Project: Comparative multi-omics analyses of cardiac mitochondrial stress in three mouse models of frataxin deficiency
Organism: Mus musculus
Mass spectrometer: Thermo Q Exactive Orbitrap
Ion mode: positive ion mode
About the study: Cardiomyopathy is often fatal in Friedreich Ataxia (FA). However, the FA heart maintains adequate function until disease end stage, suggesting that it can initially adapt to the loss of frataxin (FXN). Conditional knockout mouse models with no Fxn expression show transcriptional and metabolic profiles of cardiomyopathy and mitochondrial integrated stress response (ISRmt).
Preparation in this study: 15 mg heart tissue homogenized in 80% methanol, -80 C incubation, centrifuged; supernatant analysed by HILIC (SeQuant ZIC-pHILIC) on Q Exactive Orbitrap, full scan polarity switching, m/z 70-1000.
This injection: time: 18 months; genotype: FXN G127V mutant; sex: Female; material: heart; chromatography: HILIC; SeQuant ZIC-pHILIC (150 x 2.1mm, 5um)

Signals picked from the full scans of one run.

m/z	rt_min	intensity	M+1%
166.054	2.78	1.1e5	-
351.002	2.78	5.7e4	-
188.035	2.78	5.2e4	-
124.043	2.78	4.8e4	-
172.097	2.80	1.7e5	-
216.123	2.80	1.4e5	-
244.035	2.80	8.5e4	-
254.115	2.80	7.7e4	-
232.044	2.80	6.9e4	-
209.139	2.80	4.9e4	-
169.097	2.80	4.8e4	-
231.120	2.80	4.0e4	-
162.076	2.80	3.3e4	-
181.026	2.82	4.2e5	-
314.233	2.82	3.5e5	20
169.076	2.82	1.4e5	-
183.149	2.82	7.3e4	-
262.111	2.82	6.5e4	-
203.008	2.82	6.4e4	-
165.066	2.82	4.6e4	-
180.065	2.82	3.9e4	-
182.093	2.82	3.6e4	-
158.190	2.82	3.3e4	-
176.128	2.85	2.4e5	-
211.112	2.85	5.6e4	-
281.107	2.85	3.5e4	-
189.073	2.87	2.5e5	-
173.129	2.87	2.3e5	-
238.111	2.89	2.6e5	-
291.141	2.89	1.4e5	-
302.233	2.89	1.2e5	-
215.103	2.89	8.8e4	-
227.175	2.89	7.9e4	-
228.138	2.89	3.7e4	-
456.281	2.89	3.5e4	-
269.160	2.91	1.2e5	-
286.186	2.91	7.9e4	-
314.218	2.91	7.3e4	-
430.317	2.93	1.3e5	41
218.102	2.93	1.3e5	-
